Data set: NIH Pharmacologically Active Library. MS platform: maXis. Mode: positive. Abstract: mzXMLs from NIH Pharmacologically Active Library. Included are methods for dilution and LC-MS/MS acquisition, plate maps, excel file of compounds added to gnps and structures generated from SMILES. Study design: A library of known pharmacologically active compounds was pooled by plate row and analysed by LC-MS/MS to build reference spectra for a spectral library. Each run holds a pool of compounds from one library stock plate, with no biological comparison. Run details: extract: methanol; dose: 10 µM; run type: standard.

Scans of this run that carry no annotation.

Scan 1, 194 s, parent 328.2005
(46.9552,19);
(99.0434,22);
(110.0069,18);
(123.1133,32);
(159.0611,32);
(178.0868,33);
(202.1044,100);
(203.1040,23);
(216.1200,26);
(227.1422,24)

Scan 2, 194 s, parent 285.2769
(107.0810,29);
(123.1233,31);
(136.0642,28);
(142.0514,25);
(145.0510,100);
(148.1094,30);
(164.9830,28);
(198.9313,26);
(202.1085,56);
(216.9959,28)

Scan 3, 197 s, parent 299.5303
(102.0871,57);
(116.1063,58);
(123.1137,100);
(141.1184,46);
(156.1489,67);
(188.0570,46);
(204.1105,58);
(217.1250,49);
(227.1334,46);
(239.9285,50)

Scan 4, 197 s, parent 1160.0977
(191.0302,17);
(225.1041,17);
(238.0055,12);
(239.0875,100);
(240.0549,17);
(240.0903,25);
(241.0663,29);
(620.9843,12);
(700.9234,14);
(826.0872,13)

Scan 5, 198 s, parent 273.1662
(48.9411,39);
(102.0862,38);
(128.0572,39);
(159.0624,40);
(182.9363,50);
(184.1093,43);
(185.1174,100);
(197.0884,37);
(198.1268,46);
(203.0966,38)

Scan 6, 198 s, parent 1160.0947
(219.0709,23);
(239.0889,100);
(240.0957,27);
(241.0632,61);
(327.2440,26);
(648.5435,23);
(829.5976,23);
(943.9933,22);
(964.9003,21);
(1092.6426,21)

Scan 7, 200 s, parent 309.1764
(95.0968,66);
(117.0664,48);
(120.0604,100);
(122.0522,98);
(135.0422,54);
(159.0547,41);
(195.1037,37);
(202.1073,41);
(203.1094,53);
(294.2663,44)

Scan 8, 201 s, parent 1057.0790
(136.0710,50);
(137.0689,29);
(219.0824,31);
(570.1143,31);
(603.0407,34);
(637.7658,32);
(660.7138,25);
(786.5873,31);
(797.6566,27);
(943.9877,100)

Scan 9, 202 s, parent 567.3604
(48.9564,25);
(164.9164,23);
(166.1517,36);
(284.1788,54);
(285.1779,51);
(347.0795,23);
(441.1145,24);
(485.2733,55);
(486.3199,23);
(567.3680,100)

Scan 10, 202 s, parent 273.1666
(145.0849,15);
(184.1069,18);
(185.1182,39);
(195.1120,16);
(196.1050,26);
(197.1144,17);
(198.1247,100);
(212.1380,18);
(226.1554,31);
(271.1756,49)

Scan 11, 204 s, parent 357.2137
(75.8861,23);
(94.0651,30);
(115.0383,31);
(122.8805,23);
(143.0919,35);
(156.1016,41);
(159.0635,35);
(169.1041,26);
(202.1042,52);
(216.1199,100)

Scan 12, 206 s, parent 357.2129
(118.9171,46);
(123.1144,65);
(143.0944,100);
(144.0678,58);
(144.0893,50);
(159.0618,46);
(192.9274,51);
(195.9610,43);
(216.1207,60);
(228.1151,41)

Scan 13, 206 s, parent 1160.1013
(223.0332,15);
(239.0863,100);
(240.0872,16);
(241.0673,52);
(243.0678,14);
(439.0895,14);
(526.5079,15);
(750.7646,17);
(779.4140,16);
(850.6481,19)

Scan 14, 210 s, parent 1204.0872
(86.0746,32);
(279.1622,27);
(283.0819,100);
(284.0856,34);
(482.4873,36);
(512.3282,25);
(788.8394,26);
(852.2051,27);
(942.4770,30);
(943.9968,72)

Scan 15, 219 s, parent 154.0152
(69.9187,49);
(90.0321,43);
(98.9873,39);
(98.9999,31);
(99.0283,28);
(128.9686,39);
(154.0158,100)

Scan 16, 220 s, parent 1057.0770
(136.0704,52);
(334.1896,31);
(621.7126,29);
(674.7755,29);
(741.0988,28);
(820.7228,34);
(866.7630,40);
(912.9767,33);
(943.9884,100);
(944.9886,58)

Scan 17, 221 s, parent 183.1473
(80.0742,61);
(98.9865,100);
(104.0502,43);
(112.0180,44);
(118.0028,47);
(119.9633,46);
(133.0488,50);
(134.0616,60);
(140.0326,53);
(172.9171,50)

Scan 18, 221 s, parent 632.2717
(73.9702,45);
(149.1284,45);
(206.0713,53);
(224.0926,50);
(259.1104,69);
(276.1364,53);
(279.0322,48);
(297.1270,100);
(376.9725,48);
(424.4694,56)

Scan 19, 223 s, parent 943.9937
(283.0821,100);
(284.0795,46);
(358.8963,56);
(358.9831,50);
(459.9393,47);
(473.5661,56);
(685.4348,52);
(733.3226,46);
(823.6855,45);
(943.9847,80)

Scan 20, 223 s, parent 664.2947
(227.1131,48);
(239.1136,73);
(243.1166,59);
(244.1085,66);
(245.1281,87);
(255.1138,75);
(274.1527,61);
(283.1026,90);
(297.1192,100);
(353.1363,58)

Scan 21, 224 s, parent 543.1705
(154.9795,15);
(189.0763,12);
(231.2826,13);
(268.2303,11);
(272.0545,14);
(277.9296,12);
(283.0787,100);
(284.0826,24);
(357.1413,12);
(481.9539,18)

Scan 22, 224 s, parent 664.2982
(227.1159,100);
(231.1125,75);
(239.1216,62);
(243.1161,69);
(245.1261,97);
(255.1106,78);
(257.1265,57);
(297.1207,58);
(298.1251,75);
(315.1302,57)

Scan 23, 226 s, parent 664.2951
(228.0999,25);
(231.1143,32);
(244.0902,34);
(245.1292,31);
(256.0971,84);
(259.1052,25);
(276.1318,100);
(297.1245,47);
(333.1425,73);
(350.1678,56)

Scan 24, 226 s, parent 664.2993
(214.0853,40);
(244.0948,42);
(245.1229,46);
(256.0929,100);
(257.0975,42);
(259.1016,39);
(276.1344,33);
(297.1234,53);
(298.1172,27);
(350.1693,45)

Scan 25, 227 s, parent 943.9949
(231.0615,76);
(325.1693,100);
(334.1533,69);
(372.1497,83);
(544.1683,66);
(590.8057,86);
(597.8951,64);
(672.8381,72);
(681.2800,78);
(815.6445,93)

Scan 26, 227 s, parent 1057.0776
(129.9923,41);
(136.0702,64);
(172.0832,49);
(264.9348,40);
(278.0954,38);
(297.1138,37);
(624.9478,41);
(627.5977,35);
(943.9660,100);
(944.0059,60)

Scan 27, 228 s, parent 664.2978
(160.0780,48);
(172.0806,46);
(232.1066,43);
(245.1388,47);
(256.0909,100);
(257.0994,64);
(297.1262,85);
(300.1357,45);
(309.9891,50);
(386.1559,43)

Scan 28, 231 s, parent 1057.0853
(114.1005,28);
(132.9868,24);
(136.0729,100);
(502.7767,26);
(519.7612,23);
(606.2663,24);
(663.8694,21);
(761.0746,24);
(944.0033,87);
(944.9905,28)

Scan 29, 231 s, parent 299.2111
(158.0898,21);
(169.0807,28);
(183.0993,22);
(184.1107,44);
(185.1161,52);
(198.1290,25);
(212.1422,50);
(226.1573,24);
(240.1739,24);
(299.2070,100)

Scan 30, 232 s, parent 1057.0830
(136.0721,100);
(137.0714,44);
(192.9441,46);
(335.8913,51);
(555.5100,54);
(725.9142,48);
(894.3457,47);
(928.6389,53);
(943.9829,83);
(944.0502,66)
